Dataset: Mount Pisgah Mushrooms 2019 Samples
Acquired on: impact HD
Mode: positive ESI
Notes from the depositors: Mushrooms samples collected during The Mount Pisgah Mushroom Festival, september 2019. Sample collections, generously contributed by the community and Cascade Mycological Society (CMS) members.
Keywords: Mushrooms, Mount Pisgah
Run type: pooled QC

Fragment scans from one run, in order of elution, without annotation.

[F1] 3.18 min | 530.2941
mass/charge  I
229.1388  100
155.0605  37
127.0624  32
230.1408  10
120.0576  8
70.0329  8
284.1242  7
302.1421  5
371.1978  5
156.0631  4
274.1478  4
376.2170  4
183.1319  3
217.1189  3

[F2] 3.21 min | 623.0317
mass/charge  I
623.0322  100
540.0036  98
477.9843  37
558.0135  30
393.9638  26
475.9894  24
455.9840  18
413.9690  12
331.9418  11
415.9662  10
541.0070  9
289.9287  8
353.9447  7
351.9534  7

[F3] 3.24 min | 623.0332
mass/charge  I
623.0320  100
540.0029  81
477.9840  31
558.0162  23
455.9839  17
475.9903  15
393.9645  14
413.9683  10
415.9649  10
541.0052  8
351.9540  7
331.9438  7
289.9307  6
457.9792  5

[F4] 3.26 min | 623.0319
mass/charge  I
623.0316  100
540.0037  97
477.9835  35
558.0145  32
393.9635  22
475.9903  22
455.9839  19
413.9700  13
415.9670  12
331.9431  11
541.0078  8
351.9510  6
289.9313  6
457.9794  5

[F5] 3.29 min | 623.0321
mass/charge  I
623.0319  100
540.0049  83
477.9842  30
558.0145  26
393.9631  20
475.9922  16
455.9835  15
415.9671  13
331.9434  10
541.0052  9
413.9700  8
351.9479  8
289.9327  6
457.9755  5

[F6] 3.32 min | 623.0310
mass/charge  I
623.0320  100
540.0034  89
477.9863  35
558.0144  34
393.9629  17
455.9822  17
475.9904  16
413.9702  14
415.9666  13
541.0061  11
331.9438  9
351.9513  7
457.9758  6
289.9318  6

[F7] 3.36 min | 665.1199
mass/charge  I
355.0363  100
333.0521  24
356.0370  17
357.0367  5
334.0558  5
311.0701  4
353.1847  3
355.1640  2
385.0426  2
355.1241  2
352.1721  2
646.1318  2
354.2005  2
358.1219  1

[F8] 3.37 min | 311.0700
mass/charge  I
156.0550  100
108.0178  42
155.9897  37
92.0209  29
311.0700  14
154.0395  12
245.0885  11
173.0385  11
218.0056  8
155.0458  7
157.0576  6
127.0255  5
141.0294  4
230.0634  4

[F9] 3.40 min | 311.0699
mass/charge  I
156.0548  100
155.9895  37
108.0174  36
92.0208  22
311.0689  14
245.0892  10
173.0375  10
154.0392  10
230.0626  6
218.0058  6
155.0479  5
141.0307  5
157.0557  5
93.0266  4

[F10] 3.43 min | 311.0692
mass/charge  I
156.0546  100
108.0174  49
155.9888  35
92.0212  28
311.0680  24
218.0052  15
245.0886  11
173.0368  11
238.0724  9
230.0664  9
154.0383  9
157.0606  8
155.0460  5
80.0189  5

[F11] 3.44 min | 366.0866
mass/charge  I
366.0863  100
319.1874  10
337.2036  9
80.9167  6
121.0749  6
98.0680  5
189.0254  5
349.0247  5

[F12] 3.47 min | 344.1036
mass/charge  I
298.0595  100
270.0612  73
309.0281  37
316.0724  36
271.0662  13
327.0410  12
299.0655  11
214.0668  8
242.0641  6
288.0764  6
186.0721  6
272.0659  5
317.0790  5
310.0367  5

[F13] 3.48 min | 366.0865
mass/charge  I
366.0873  100
349.0192  16
307.1424  10
363.1705  5
338.0564  5
359.2339  5
181.0646  5
307.1026  4
129.1147  4

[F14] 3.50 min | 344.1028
mass/charge  I
270.0621  100
309.0290  19
271.0644  14
298.0583  10
186.0721  5
310.0313  5
185.0661  5
316.0679  5
288.0747  4
272.0667  3
186.0348  3
241.0638  2
327.0416  2
328.0498  2

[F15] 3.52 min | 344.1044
mass/charge  I
309.0280  100
310.0318  19
327.0383  16
270.0627  15
281.0359  7
328.0416  4
266.0090  4
185.0637  3
298.0604  3
299.0418  3
294.0019  2
316.0756  2
253.0335  2
186.0741  2

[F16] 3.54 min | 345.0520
mass/charge  I
309.0279  100
327.0384  23
310.0330  14
281.0314  6
266.0102  5
294.0025  4
271.0511  3
311.0353  3
270.0620  3
233.1894  2
328.0406  2
133.0759  1
95.0612  1
84.0497  1

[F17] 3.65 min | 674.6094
mass/charge  I
674.6110  100
329.2863  35
232.1906  28
301.2507  25
330.2885  12
672.6025  11
384.3388  8
287.2397  8
313.2555  7
497.1889  6
133.0798  6
345.0518  6
133.0652  5
397.0989  5

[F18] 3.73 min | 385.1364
mass/charge  I
198.0842  100
214.0809  62
200.0982  19
199.0898  14
204.0255  12
186.0127  9
319.1512  8
124.0627  7
385.1368  7
215.0818  5
179.0487  4
107.0291  3
262.0515  3
122.0457  3

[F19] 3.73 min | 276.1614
mass/charge  I
216.0764  100
215.0695  60
191.0669  40
205.0834  36
276.1645  19
231.1026  17
203.0669  13
91.0252  11
153.0481  10
217.0818  10
204.0768  9
233.1204  9
202.0599  9
232.1036  9

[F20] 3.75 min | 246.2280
mass/charge  I
246.2283  100
228.2169  21
88.0468  14
106.0587  8
102.0642  7
202.1982  5
70.0332  3
184.1867  3
83.0555  2
229.2166  2
97.0739  2
244.2001  2
198.1641  1
138.1081  1

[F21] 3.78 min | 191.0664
mass/charge  I
191.0663  100
189.0509  47
165.0488  26
178.0572  8
115.0290  4
166.0531  2
152.0407  2
91.0262  1
164.0400  1
141.0473  1
176.0424  1
187.0363  1

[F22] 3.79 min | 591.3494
mass/charge  I
278.1775  100
279.1807  24
233.1162  16
234.1193  4
117.0443  4
191.0669  3
105.0429  2
280.1845  2
91.0253  2
155.0625  1

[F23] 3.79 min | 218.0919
mass/charge  I
203.0668  100
202.0596  71
218.0914  51
215.0685  19
216.0741  16
204.0708  10
190.0556  3
191.0640  2

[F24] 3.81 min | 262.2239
mass/charge  I
214.1997  100
262.2233  29
88.0464  16
118.0609  11
215.2046  7
244.2118  5
122.0558  2
89.0482  2
216.2042  2
130.9770  1
245.2169  1

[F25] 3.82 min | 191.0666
mass/charge  I
191.0665  100
189.0496  66
165.0488  30
144.0798  11
152.0398  9
135.0205  5
98.9548  5

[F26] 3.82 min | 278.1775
mass/charge  I
191.0667  100
233.1166  86
117.0440  72
218.0922  69
105.0428  64
205.0831  53
91.0255  49
155.0635  42
278.1773  41
179.0654  38
204.0753  34
203.0683  29
178.0580  29
192.0725  28

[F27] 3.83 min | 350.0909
mass/charge  I
350.0921  100
176.0494  3
139.0517  2
322.1096  2
334.1051  2
177.0661  2
204.0470  2
166.0656  2

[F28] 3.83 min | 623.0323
mass/charge  I
623.0322  100
540.0035  93
477.9852  35
558.0151  28
475.9899  20
393.9621  19
455.9840  15
413.9714  13
415.9666  9
541.0089  9
331.9446  8
351.9512  7
269.9227  5
353.9469  5

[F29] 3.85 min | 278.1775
mass/charge  I
191.0668  100
233.1167  79
218.0921  66
117.0439  62
105.0427  59
205.0831  58
91.0257  46
278.1772  46
155.0635  37
179.0652  34
204.0746  30
178.0577  29
203.0671  28
192.0728  25

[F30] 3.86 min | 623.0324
mass/charge  I
623.0314  100
540.0030  92
477.9857  33
558.0143  27
393.9616  16
455.9824  16
475.9886  15
415.9655  14
413.9696  12
331.9439  11
541.0057  10
351.9524  9
289.9309  5
291.9247  5

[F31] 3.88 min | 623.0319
mass/charge  I
623.0316  100
540.0038  94
477.9841  35
558.0167  27
475.9908  21
393.9638  19
455.9842  16
415.9664  14
413.9704  12
331.9429  12
541.0055  10
351.9520  6
457.9793  6
289.9279  5

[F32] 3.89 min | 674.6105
mass/charge  I
674.6118  100
329.2854  52
301.2517  35
232.1890  23
330.2926  11
672.6096  9
302.2574  7
384.3268  7
287.2364  7
337.7963  6
176.0488  5
400.3593  5
289.2507  5

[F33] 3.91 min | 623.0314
mass/charge  I
623.0327  100
540.0036  98
477.9864  32
558.0162  28
475.9914  24
393.9650  21
455.9817  17
331.9449  12
413.9721  12
415.9664  11
541.0081  10
289.9308  7
351.9514  7
457.9788  6

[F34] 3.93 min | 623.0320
mass/charge  I
623.0317  100
540.0027  98
477.9849  36
558.0135  34
393.9645  20
475.9888  19
455.9830  16
413.9721  15
331.9447  11
415.9651  10
351.9522  9
541.0051  7
457.9807  7
353.9495  6

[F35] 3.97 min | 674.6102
mass/charge  I
674.6100  100
329.2837  49
232.1907  20
301.2511  18
330.2984  15
352.1104  10
672.5981  9
287.2379  8
327.2655  8
384.3269  7
313.2531  7
302.2557  5
174.9743  5
361.0201  4

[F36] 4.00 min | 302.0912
mass/charge  I
256.0445  100
172.0546  17
274.0566  15
257.0527  12
173.0595  5
228.0442  3
147.0561  3
275.0603  3
200.0486  3
187.0891  2
258.0490  2

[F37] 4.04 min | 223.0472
mass/charge  I
208.9939  100
207.0147  90
190.9828  71
209.9936  13
191.9836  12
208.0152  11
210.9921  10
169.0141  8
189.0038  7
192.9827  6
151.0007  6
136.9855  5
73.0162  5
214.9687  4

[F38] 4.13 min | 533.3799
mass/charge  I
533.3785  100
140.0442  6
531.3707  5
255.1044  4
449.2822  4

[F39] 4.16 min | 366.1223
mass/charge  I
366.1228  100
323.0987  57
268.0828  50
322.0958  32
328.0880  21
324.1019  14
269.0862  12
260.0490  6
337.1915  6
133.0760  5
123.0537  5
338.0884  5
335.0892  4
364.0861  4

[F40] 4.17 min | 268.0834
mass/charge  I
268.0832  100
184.0926  60
212.0899  55
185.0961  8
213.0939  6
196.0939  3
240.0868  2
156.0576  2
168.0619  1
214.0961  1

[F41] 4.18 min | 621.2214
mass/charge  I
322.0947  100
323.0980  21
540.0050  4
324.1005  3
477.9867  1
558.0163  1

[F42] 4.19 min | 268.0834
mass/charge  I
268.0831  100
184.0930  78
212.0894  62
213.0927  9
185.0967  8
196.0938  4
156.0594  3
168.0596  2
130.9772  1
154.0419  1
214.0966  1
136.0403  1
169.0672  1
157.0611  1

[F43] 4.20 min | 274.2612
mass/charge  I
274.2610  100
256.2496  19
88.0467  9
106.0592  9
102.0634  4
230.2323  3
70.0332  3
257.2531  3
212.2204  1
89.0504  1
191.0667  1

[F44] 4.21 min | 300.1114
mass/charge  I
268.0829  100
269.0862  13
212.0905  13
184.0934  4
286.0935  3
270.0823  2
213.0941  2
241.2158  1
240.0877  1

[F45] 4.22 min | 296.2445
mass/charge  I
268.0846  100
184.0932  15
296.2458  15
212.0887  12
286.0957  10
133.0405  6
151.0899  6
95.0573  6
95.0210  5
82.0439  4
121.0366  4

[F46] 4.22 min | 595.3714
mass/charge  I
322.0952  100
323.0974  29
310.0671  11
296.2452  7
175.0122  3
321.1448  3
230.2303  3
391.1707  3

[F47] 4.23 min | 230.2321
mass/charge  I
230.2323  100
212.2228  21
172.0611  6
151.0941  6
89.9109  6
84.9307  6
113.9383  5
124.0622  5
107.0603  5

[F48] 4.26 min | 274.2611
mass/charge  I
274.2614  100
256.2493  18
88.0467  8
191.0657  8
212.2208  7
205.0832  7
106.0586  6
117.0434  6
233.1139  6
178.0584  5
218.0947  4
105.0430  4
129.0435  4
91.0249  4

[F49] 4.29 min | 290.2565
mass/charge  I
242.2326  100
290.2562  42
116.0444  20
243.2360  15
88.0466  11
288.2426  11
118.0599  5
272.2461  5
122.0571  4
217.0704  4
74.0304  4
228.2101  3
144.9922  3

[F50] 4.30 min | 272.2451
mass/charge  I
254.2331  100
100.0479  29
272.2448  17
255.2360  14
86.0309  12
256.2472  12
118.0607  7
88.0460  4
106.0595  3
257.2528  3
212.2182  3
70.0331  2

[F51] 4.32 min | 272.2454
mass/charge  I
254.2333  100
256.2496  56
105.0426  30
255.2403  27
272.2439  25
102.0650  19
100.0491  19
201.1472  17
84.0519  14
81.0400  14
87.0348  14
118.0598  14

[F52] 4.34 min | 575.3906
mass/charge  I
575.3907  100
515.3687  22
288.0871  16
516.3714  8
557.1791  6
289.0909  3
270.0747  3
558.1796  2
533.1775  2
269.0658  2
245.0645  2
539.1680  1
517.3762  1
515.1729  1

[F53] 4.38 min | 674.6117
mass/charge  I
674.6124  100
329.2866  70
330.2886  28
232.1918  22
301.2526  13
185.0762  7
112.0854  7
345.1947  6
601.5131  5
187.0734  5
289.2502  4
150.9840  4
150.0305  4
658.6478  4

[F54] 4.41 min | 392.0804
mass/charge  I
336.1110  100
360.0518  14
235.0619  13
268.0886  12
120.0543  9
233.0432  7
237.0615  6
314.0534  6
361.0613  5
362.0548  5
196.9825  5

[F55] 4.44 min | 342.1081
mass/charge  I
268.0829  100
269.0871  20
342.1072  11
328.0906  10
314.0738  7
333.1031  5
314.0383  5
286.0958  5
298.0616  5
212.0915  4
316.0711  4
319.0858  4
334.0851  4
305.0715  3

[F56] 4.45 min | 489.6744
mass/charge  I
342.1081  100
333.1030  49
328.0922  32
489.6740  15
319.0866  11
343.1109  11
314.0757  11
268.0838  10
334.1052  6
305.0703  4
329.0947  3
344.1058  2
388.1003  2
269.0876  2

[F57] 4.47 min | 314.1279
mass/charge  I
268.0833  100
269.0868  14
212.0900  11
184.0927  5
286.0950  4
270.0889  2
213.0933  2
240.0870  1

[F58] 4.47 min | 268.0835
mass/charge  I
268.0830  100
184.0930  68
212.0896  52
213.0922  6
185.0965  6
196.0950  4
240.0856  2
156.0589  2
168.0590  2
197.0672  1

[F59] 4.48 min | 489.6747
mass/charge  I
342.1072  100
336.1123  40
328.0900  40
333.1034  36
268.0850  29
314.0741  27
416.0978  24
343.1075  18
337.1111  17
398.0804  16
489.6817  15
334.1071  12
388.0961  11
319.0829  11

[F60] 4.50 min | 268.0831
mass/charge  I
268.0832  100
212.0899  59
184.0922  53
185.0963  7
213.0949  6
197.0648  4
156.0605  4
168.0599  3
240.0864  2
169.0648  2
136.0376  2
196.0946  2
214.0964  1
186.1015  1

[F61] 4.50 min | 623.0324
mass/charge  I
623.0320  100
540.0045  88
477.9859  35
558.0140  32
475.9890  19
393.9645  19
336.1111  18
455.9836  17
415.9678  14
541.0078  10
413.9722  10
351.9505  8
331.9435  8
373.9567  5

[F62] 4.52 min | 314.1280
mass/charge  I
268.0833  100
269.0867  14
212.0899  11
184.0932  4
286.0943  4
270.0889  2
213.0934  2

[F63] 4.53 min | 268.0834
mass/charge  I
268.0834  100
184.0920  65
212.0896  54
185.0965  11
213.0926  6
196.0934  4
240.0878  3
130.9777  3
168.0591  3
197.0650  2
144.9717  2
107.0587  2
136.0381  2
123.0563  2

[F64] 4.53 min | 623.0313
mass/charge  I
623.0329  100
540.0043  92
477.9847  36
558.0153  28
475.9893  20
393.9657  17
455.9815  16
336.1112  13
413.9699  12
331.9425  10
541.0066  10
415.9647  10
351.9532  6
478.9881  4

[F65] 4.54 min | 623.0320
mass/charge  I
540.0045  100
623.0314  95
477.9850  37
558.0153  34
455.9817  22
393.9630  21
475.9914  20
413.9709  15
331.9450  12
415.9641  11
541.0078  10
351.9519  8
336.1132  8
457.9789  7

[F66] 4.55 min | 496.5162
mass/charge  I
408.4142  100
479.4894  43
496.5178  32
409.4194  31
406.3989  26
480.4920  19
437.1883  19
494.5073  12
477.4776  11
236.1355  10
336.1126  6
72.0504  6
407.3990  6
410.4171  5

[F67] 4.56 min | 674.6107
mass/charge  I
674.6140  100
329.2853  72
232.1905  28
336.1137  18
330.2884  13
301.2507  10
287.2329  7
302.2566  7
437.1847  7
438.1867  6
557.1675  5
233.1900  4
601.5121  4
337.1155  4

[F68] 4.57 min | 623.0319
mass/charge  I
623.0319  100
540.0042  86
477.9862  33
558.0157  27
336.1109  21
393.9641  20
475.9899  18
455.9823  17
331.9445  12
413.9700  12
415.9662  11
541.0051  10
351.9499  6
337.1131  5

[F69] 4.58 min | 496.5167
mass/charge  I
408.4142  100
479.4878  49
409.4148  41
406.3956  35
496.5154  34
477.4740  23
236.1343  16
494.5001  16
407.4056  13
336.1094  12
478.4783  11
480.4901  10
72.0498  10
437.1942  7

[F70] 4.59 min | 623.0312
mass/charge  I
623.0313  100
540.0039  92
477.9858  40
558.0148  29
475.9906  22
393.9650  21
455.9820  18
331.9441  13
415.9651  12
413.9698  12
336.1116  10
541.0070  10
351.9519  8
289.9303  6

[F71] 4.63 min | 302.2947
mass/charge  I
302.2938  100
284.2827  18
106.0586  7
88.0467  7
102.0640  4
285.2870  3
70.0336  2
258.2673  2
240.2552  2
268.0847  1
85.0717  1
108.0630  1

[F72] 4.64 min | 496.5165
mass/charge  I
408.4140  100
496.5145  57
409.4171  45
479.4913  37
406.4026  27
480.4911  16
407.4042  14
477.4746  12
494.5027  10
236.1339  9
72.0472  6
425.4385  6
481.4976  5
410.4184  5

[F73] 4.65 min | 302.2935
mass/charge  I
302.2936  100
284.2814  18
106.0594  9
88.0455  8
102.0630  4
268.0826  3
285.2858  3
258.2636  2
70.0349  2
85.0698  2
133.0772  2
130.9766  1
269.0881  1
259.2670  1

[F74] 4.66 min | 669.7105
mass/charge  I
556.1714  100
557.1756  38
269.0671  14
555.1647  9
558.1794  8
647.2028  5
270.0732  4
649.1575  3
538.1565  2
336.1081  2
648.2004  1
539.1670  1
622.0323  1
329.2915  1

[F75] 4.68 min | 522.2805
mass/charge  I
337.2638  100
434.4309  25
338.2682  24
505.5075  15
435.4318  6
506.5107  6
451.4545  6
184.0545  5
433.2949  3
172.9994  3
507.5174  3
163.1277  3
350.2571  2
263.2222  2

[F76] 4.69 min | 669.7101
mass/charge  I
556.1713  100
557.1726  34
269.0674  19
336.1110  11
558.1720  11
329.2865  10
555.1690  8
301.2558  7
648.2015  5
384.3294  5
623.0304  5
622.0319  5
232.1941  4
647.1998  4

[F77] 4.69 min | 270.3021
mass/charge  I
270.3024  100
186.2023  58
268.0833  58
212.0896  52
184.0921  51
226.2354  9
187.2050  8
171.0978  7
135.0220  5
240.0913  5

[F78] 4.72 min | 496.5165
mass/charge  I
408.4135  100
496.5163  38
479.4910  35
406.3993  34
409.4173  33
477.4754  19
480.4931  12
407.3994  11
494.4991  7
425.4384  7
236.1331  6
478.4743  5
184.0500  4
410.4161  4

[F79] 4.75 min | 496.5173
mass/charge  I
408.4126  100
479.4874  43
406.3967  39
409.4184  36
496.5160  33
494.5007  14
477.4727  13
407.4044  13
236.1318  11
480.4937  11
425.4397  7
478.4843  6
72.0502  5
410.4247  4

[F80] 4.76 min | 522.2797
mass/charge  I
337.2640  100
434.4303  41
338.2656  28
173.0009  20
505.5098  16
98.9574  16
435.4334  14
350.2582  14
88.0099  12
154.9885  11
263.2233  9
95.0562  8
109.0749  7
506.5100  7

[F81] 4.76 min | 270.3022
mass/charge  I
270.3020  100
186.2021  32
187.2056  4
184.1860  3
268.0840  3
184.0923  2
212.0881  2
102.1002  1
85.0707  1
114.1032  1
188.2118  1

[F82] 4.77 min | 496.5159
mass/charge  I
408.4137  100
479.4877  40
496.5185  39
409.4172  34
406.3965  32
480.4941  18
477.4701  17
494.5003  16
407.4011  14
236.1326  7
112.0847  5
410.4174  5
72.0512  4
425.4503  4

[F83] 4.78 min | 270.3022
mass/charge  I
270.3022  100
186.2022  32
187.2056  4
184.1865  3
102.1001  3
184.0930  2
268.0832  1
212.0892  1
85.0700  1

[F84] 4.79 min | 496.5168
mass/charge  I
408.4132  100
496.5162  46
406.3960  43
409.4167  42
479.4865  37
480.4908  21
477.4710  18
494.5022  15
407.4025  14
410.4218  9
72.0496  8
478.4798  8
236.1353  7
313.2636  4

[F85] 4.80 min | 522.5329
mass/charge  I
184.0542  100
434.4300  63
505.5050  29
522.5307  29
435.4332  23
337.2625  18
506.5108  8
433.2852  6
98.9559  6
185.0575  4
451.4524  4
154.9878  4
245.2100  3
520.3348  3

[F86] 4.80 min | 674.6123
mass/charge  I
674.6089  100
329.2873  37
232.1897  17
301.2504  16
330.2901  15
184.0536  7
672.5921  6
327.2714  5
289.2498  5
302.2594  5
269.0786  4
233.1931  3
577.5294  3
556.1664  3

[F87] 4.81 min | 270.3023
mass/charge  I
270.3019  100
186.2024  29
184.1859  3
187.2062  3
102.1010  3
184.0924  3
158.1684  3
268.0829  2
212.0889  2
114.1017  1
98.9479  1

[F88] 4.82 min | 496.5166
mass/charge  I
408.4121  100
406.3967  40
409.4171  40
496.5157  36
479.4898  34
477.4690  19
480.4936  16
494.5022  16
407.4021  12
236.1321  7
457.2317  7
337.2626  5
423.4167  4
478.4807  4

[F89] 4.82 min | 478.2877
mass/charge  I
337.2639  100
338.2684  21
306.2694  19
81.0413  8
135.0935  6
307.2752  5
154.9875  4
198.0350  4
95.0583  4
392.3752  4
161.1126  4
263.2253  4
339.2682  4
297.0284  4

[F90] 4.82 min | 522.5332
mass/charge  I
434.4298  100
505.5068  46
522.5335  39
184.0539  35
435.4340  29
337.2616  12
506.5082  10
461.1964  8
519.3506  7
104.0794  6
433.2865  6
451.4585  5
154.9893  5
520.3612  4

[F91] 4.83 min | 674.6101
mass/charge  I
674.6105  100
329.2852  45
232.1922  28
301.2515  15
575.4982  11
184.0520  9
330.2862  9
302.2614  8
313.2513  6
112.0875  6
287.2308  5
576.5101  5
357.1350  4
468.9643  4
